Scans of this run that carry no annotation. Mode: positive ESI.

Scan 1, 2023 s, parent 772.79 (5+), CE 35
peak_mz;intensity
609.24;10
640.61;7
667.01;20
693.30;12
719.97;13
746.19;12
746.91;6
793.11;5
800.44;16
826.06;14
833.60;62
859.15;7
866.48;80
867.27;23
899.03;8
899.67;100
932.24;11
932.94;12

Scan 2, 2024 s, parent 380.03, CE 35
peak_mz;intensity
309.98;19
311.01;42
311.97;100
312.95;11

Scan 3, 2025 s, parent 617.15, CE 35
peak_mz;intensity
471.09;100
472.10;22
541.74;4

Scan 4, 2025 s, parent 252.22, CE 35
peak_mz;intensity
174.13;4
175.12;6
207.10;100
208.08;10
211.12;8

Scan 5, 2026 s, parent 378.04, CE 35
peak_mz;intensity
308.07;5
309.21;21
310.01;100
310.94;15

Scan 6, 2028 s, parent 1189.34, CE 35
peak_mz;intensity
507.34;20
932.94;27
934.78;22
953.48;31
1038.00;17
1057.17;100
1074.90;48
1077.42;33
1095.25;39
1101.49;58
1106.74;47
1117.89;40
1144.25;22
1144.97;20
1145.74;18
1157.45;41
1158.92;29
1170.66;21

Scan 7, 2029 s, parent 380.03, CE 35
peak_mz;intensity
310.00;24
311.00;42
311.98;100
313.05;14

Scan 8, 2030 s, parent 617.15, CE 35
peak_mz;intensity
471.11;100
472.17;21
541.92;7
542.71;3

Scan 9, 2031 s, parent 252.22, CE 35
peak_mz;intensity
175.26;5
207.06;100
208.11;11
210.95;3

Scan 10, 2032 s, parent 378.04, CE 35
peak_mz;intensity
308.07;5
309.25;23
309.99;100
310.98;13

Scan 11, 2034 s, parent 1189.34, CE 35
peak_mz;intensity
899.79;32
904.80;36
913.10;30
1027.31;34
1035.78;39
1056.77;35
1074.80;58
1090.91;32
1099.09;32
1100.36;36
1102.56;54
1133.36;52
1140.97;42
1144.92;100
1145.57;34
1154.17;32
1158.81;49
1162.68;34

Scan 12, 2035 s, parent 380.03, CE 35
peak_mz;intensity
310.02;26
311.00;40
311.98;100
313.06;9

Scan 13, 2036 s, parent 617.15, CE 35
peak_mz;intensity
471.10;100
472.14;23
542.04;8

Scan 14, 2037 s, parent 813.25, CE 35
peak_mz;intensity
287.24;18
432.98;19
437.97;6
440.08;6
666.28;5
667.08;5
680.53;40
681.41;6
682.02;3
722.80;4
723.46;8
737.04;100
737.96;21
788.36;6
789.04;16
794.07;8
795.12;4
802.71;54

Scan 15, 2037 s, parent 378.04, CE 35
peak_mz;intensity
308.07;5
309.21;20
310.01;100
311.03;13

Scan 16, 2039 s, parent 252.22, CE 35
peak_mz;intensity
174.25;5
175.11;6
207.07;100
208.19;8
211.02;6

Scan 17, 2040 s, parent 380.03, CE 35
peak_mz;intensity
309.99;21
310.96;37
311.95;100
312.91;11

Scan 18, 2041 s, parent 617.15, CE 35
peak_mz;intensity
471.07;100
472.06;22
483.10;4
597.17;4

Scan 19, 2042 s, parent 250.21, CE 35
peak_mz;intensity
100.96;5
114.99;33
117.11;13
173.03;100
174.02;12
174.95;9
230.93;5

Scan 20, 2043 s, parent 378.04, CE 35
peak_mz;intensity
307.95;4
309.16;24
309.91;100
311.03;16

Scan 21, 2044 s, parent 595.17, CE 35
peak_mz;intensity
287.15;27
432.97;100
433.93;4

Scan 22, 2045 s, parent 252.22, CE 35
peak_mz;intensity
174.02;3
175.07;5
207.05;100
208.18;9
210.96;9

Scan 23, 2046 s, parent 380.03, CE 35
peak_mz;intensity
309.95;20
310.94;45
311.90;100
313.02;12

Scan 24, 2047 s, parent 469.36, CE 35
peak_mz;intensity
235.30;33
288.99;21
297.18;20
307.09;84
311.13;42
395.33;32
409.50;14
422.50;33
424.09;20
425.08;29
427.49;20
433.07;34
434.00;18
446.59;18
450.15;53
451.16;100
452.11;60
453.06;33

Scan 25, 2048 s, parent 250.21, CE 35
peak_mz;intensity
101.03;5
114.99;29
117.06;10
173.04;100
174.11;10
174.97;6
230.94;5

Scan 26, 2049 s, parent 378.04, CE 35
peak_mz;intensity
308.07;5
309.21;25
310.01;100
311.02;12

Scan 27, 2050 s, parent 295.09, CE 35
peak_mz;intensity
174.11;13
201.99;5
233.08;4
249.07;100
250.06;14
276.97;31
278.14;4

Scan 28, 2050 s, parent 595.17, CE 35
peak_mz;intensity
287.12;26
433.01;100
433.99;4
448.98;53

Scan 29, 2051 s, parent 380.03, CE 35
peak_mz;intensity
310.01;22
311.01;38
312.00;100
313.03;12

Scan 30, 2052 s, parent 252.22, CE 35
peak_mz;intensity
175.12;5
207.04;100
208.07;7
211.08;7

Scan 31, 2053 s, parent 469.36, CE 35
peak_mz;intensity
235.19;36
289.20;56
297.19;28
307.05;67
315.23;25
394.38;21
395.42;54
408.75;27
413.10;22
422.98;44
425.27;35
427.33;29
428.16;26
432.90;37
449.32;22
450.30;100
451.14;89
452.12;87

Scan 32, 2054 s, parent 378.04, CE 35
peak_mz;intensity
308.01;5
309.24;26
309.98;100
310.97;14

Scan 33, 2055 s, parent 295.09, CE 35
peak_mz;intensity
94.04;3
104.09;4
146.25;4
174.06;33
175.09;4
202.01;15
233.13;10
249.00;100
250.06;16
277.04;89
278.01;12

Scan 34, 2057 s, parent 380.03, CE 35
peak_mz;intensity
310.00;18
311.02;40
311.96;100
312.97;12

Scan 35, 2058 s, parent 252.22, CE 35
peak_mz;intensity
174.17;3
175.02;5
207.07;100
208.19;8
210.97;7
234.94;3

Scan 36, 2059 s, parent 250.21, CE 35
peak_mz;intensity
101.08;7
115.06;32
116.16;3
117.05;12
172.99;100
174.00;11
174.93;6
230.99;5

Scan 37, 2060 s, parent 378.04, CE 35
peak_mz;intensity
308.01;5
309.20;21
310.01;100
310.99;12

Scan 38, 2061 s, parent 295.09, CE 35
peak_mz;intensity
94.06;5
173.05;3
174.08;22
175.23;4
192.01;4
202.02;12
233.08;8
249.03;100
250.12;15
276.99;61
278.12;10

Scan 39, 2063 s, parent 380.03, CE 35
peak_mz;intensity
309.91;16
310.91;40
311.93;100
312.90;15

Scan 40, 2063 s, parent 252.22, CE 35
peak_mz;intensity
175.06;6
207.08;100
208.08;10
211.01;9

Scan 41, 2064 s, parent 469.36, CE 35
peak_mz;intensity
235.18;12
253.00;14
270.98;7
289.07;100
290.11;15
307.15;6
423.01;7
426.84;4
427.86;3
450.16;10
451.09;11
452.25;3
459.60;3

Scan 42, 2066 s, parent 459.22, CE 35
peak_mz;intensity
137.18;4
193.13;89
209.10;4
211.22;25
217.13;4
235.05;11
253.13;14
295.18;18
301.09;6
319.12;20
367.15;5
379.27;4
385.17;8
405.09;27
415.14;5
423.06;76
441.07;100
442.12;5

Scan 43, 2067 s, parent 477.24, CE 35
peak_mz;intensity
209.18;7
210.25;7
211.23;22
228.21;14
229.06;22
389.99;7
391.05;29
413.35;8
423.16;11
432.95;8
438.01;16
439.79;13
441.06;19
457.49;17
458.31;43
459.17;100
460.22;30
475.47;12

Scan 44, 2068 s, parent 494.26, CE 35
peak_mz;intensity
193.23;5
211.07;13
229.18;22
423.07;5
441.11;10
459.04;100
476.73;25

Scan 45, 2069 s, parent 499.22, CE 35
peak_mz;intensity
413.35;9
437.26;5
455.28;100
456.22;24
481.00;3

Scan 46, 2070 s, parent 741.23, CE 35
peak_mz;intensity
287.15;85
329.19;4
397.19;3
415.15;3
432.97;100
578.54;8
579.16;15
594.97;70
596.13;3

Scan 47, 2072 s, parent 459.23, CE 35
peak_mz;intensity
175.24;3
193.17;89
197.07;3
211.05;11
217.19;4
235.14;11
253.14;18
295.20;21
301.29;6
319.10;21
379.18;4
385.19;9
397.16;4
405.08;30
423.06;65
424.08;3
441.11;100
442.04;8

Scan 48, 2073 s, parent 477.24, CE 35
peak_mz;intensity
175.23;3
193.17;8
211.18;34
229.04;48
391.10;3
397.13;4
423.11;11
441.07;21
458.35;13
459.09;100
460.20;5
468.20;5

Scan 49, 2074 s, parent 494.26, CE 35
peak_mz;intensity
193.11;6
211.13;16
229.10;20
423.00;6
441.19;7
459.09;100
476.27;4
476.95;21

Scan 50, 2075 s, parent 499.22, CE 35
peak_mz;intensity
251.21;3
413.30;11
437.26;5
455.29;100
456.24;23

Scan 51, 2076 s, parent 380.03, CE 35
peak_mz;intensity
309.98;28
310.97;42
311.93;100
312.96;13

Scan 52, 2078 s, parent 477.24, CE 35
peak_mz;intensity
191.14;4
193.13;5
209.01;5
211.10;30
228.45;7
229.18;26
283.19;4
301.33;4
345.44;3
386.55;5
404.74;4
423.04;7
431.19;3
441.06;15
458.20;16
459.12;100
460.24;9
468.37;6

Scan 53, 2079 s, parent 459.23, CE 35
peak_mz;intensity
193.11;92
209.07;6
211.13;18
217.19;5
234.98;10
253.10;20
277.15;3
295.19;26
301.20;8
319.21;23
367.03;5
385.15;12
397.03;3
405.16;27
415.24;9
423.08;72
441.05;100
442.15;6

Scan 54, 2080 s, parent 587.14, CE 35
peak_mz;intensity
309.16;4
441.11;100
442.18;23
455.10;6
511.91;4

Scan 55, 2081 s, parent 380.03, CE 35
peak_mz;intensity
309.96;18
310.98;41
311.94;100
313.02;13

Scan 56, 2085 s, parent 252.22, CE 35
peak_mz;intensity
175.07;7
195.16;3
207.06;100
208.19;12
210.24;3
210.99;11

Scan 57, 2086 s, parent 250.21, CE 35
peak_mz;intensity
101.03;6
114.96;31
116.13;3
117.02;12
173.03;100
174.07;12
175.05;7
230.95;7

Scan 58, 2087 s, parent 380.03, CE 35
peak_mz;intensity
310.04;16
311.00;45
311.99;100
312.94;13

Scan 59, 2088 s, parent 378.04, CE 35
peak_mz;intensity
307.96;4
309.77;100
310.92;11

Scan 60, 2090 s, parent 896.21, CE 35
peak_mz;intensity
284.11;4
287.09;95
302.10;19
432.99;100
464.00;73
594.94;4
609.96;3
749.91;10
796.33;3
829.68;6
835.11;4

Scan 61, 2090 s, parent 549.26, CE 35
peak_mz;intensity
175.30;6
193.08;7
211.08;61
371.39;4
372.32;7
372.92;34
401.24;100
402.27;20
403.25;9
419.08;6
475.29;6
503.28;6
504.20;12
525.45;4
530.15;11
531.08;10
532.01;5

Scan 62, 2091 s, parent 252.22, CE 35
peak_mz;intensity
175.13;7
207.10;100
208.20;6
211.00;8

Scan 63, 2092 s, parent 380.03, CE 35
peak_mz;intensity
309.96;19
311.11;55
311.98;100
312.96;11

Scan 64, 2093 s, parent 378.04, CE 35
peak_mz;intensity
308.13;6
309.26;25
309.98;100
310.96;12

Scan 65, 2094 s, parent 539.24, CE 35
peak_mz;intensity
340.39;51
442.03;40
443.01;42
450.73;51
451.77;58
453.08;69
466.24;38
491.64;38
493.53;52
495.01;90
497.00;47
503.06;38
519.12;47
520.14;77
520.93;100
521.97;77
523.31;49
529.05;49

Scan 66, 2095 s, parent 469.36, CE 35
peak_mz;intensity
235.18;81
287.05;23
289.16;87
307.07;100
381.59;22
395.49;60
396.50;45
404.74;23
411.09;33
423.12;24
424.52;33
427.07;23
433.05;25
450.14;71
451.09;84
452.15;45
458.57;39
459.78;56

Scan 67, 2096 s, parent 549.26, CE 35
peak_mz;intensity
175.21;9
193.26;13
211.09;100
212.17;3
301.10;3
372.88;51
401.27;35
402.23;7
504.07;11
505.18;6
530.14;8
531.22;6
532.89;4

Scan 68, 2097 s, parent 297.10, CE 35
peak_mz;intensity
147.01;100
165.12;5
250.12;5
279.07;23

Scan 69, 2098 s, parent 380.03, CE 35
peak_mz;intensity
310.01;19
310.98;41
311.95;100
312.96;12

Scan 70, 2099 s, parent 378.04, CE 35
peak_mz;intensity
308.20;6
309.25;22
310.00;100
310.96;12

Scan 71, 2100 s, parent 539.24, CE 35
peak_mz;intensity
239.09;14
340.64;34
359.11;23
366.39;15
402.02;14
432.99;38
435.10;17
453.18;15
464.82;37
471.72;20
484.77;21
494.37;18
495.25;16
502.96;14
519.09;22
520.01;52
521.04;100
522.89;19

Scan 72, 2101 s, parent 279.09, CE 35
peak_mz;intensity
147.06;100
148.10;9
237.01;3

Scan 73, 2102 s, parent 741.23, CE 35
peak_mz;intensity
287.12;75
432.96;100
578.96;16
595.06;9

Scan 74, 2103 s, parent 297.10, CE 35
peak_mz;intensity
147.08;100
165.04;6
279.12;23

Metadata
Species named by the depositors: Lotus japonicus
Instrument: LTQ-FT (Thermo Fisher Scientific)
Sample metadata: organism: Lotus japonicus; ecotype: B-129; tissue: leaf
Project: Metabolic profiling of flavonoids in Lotus japonicus
Accession: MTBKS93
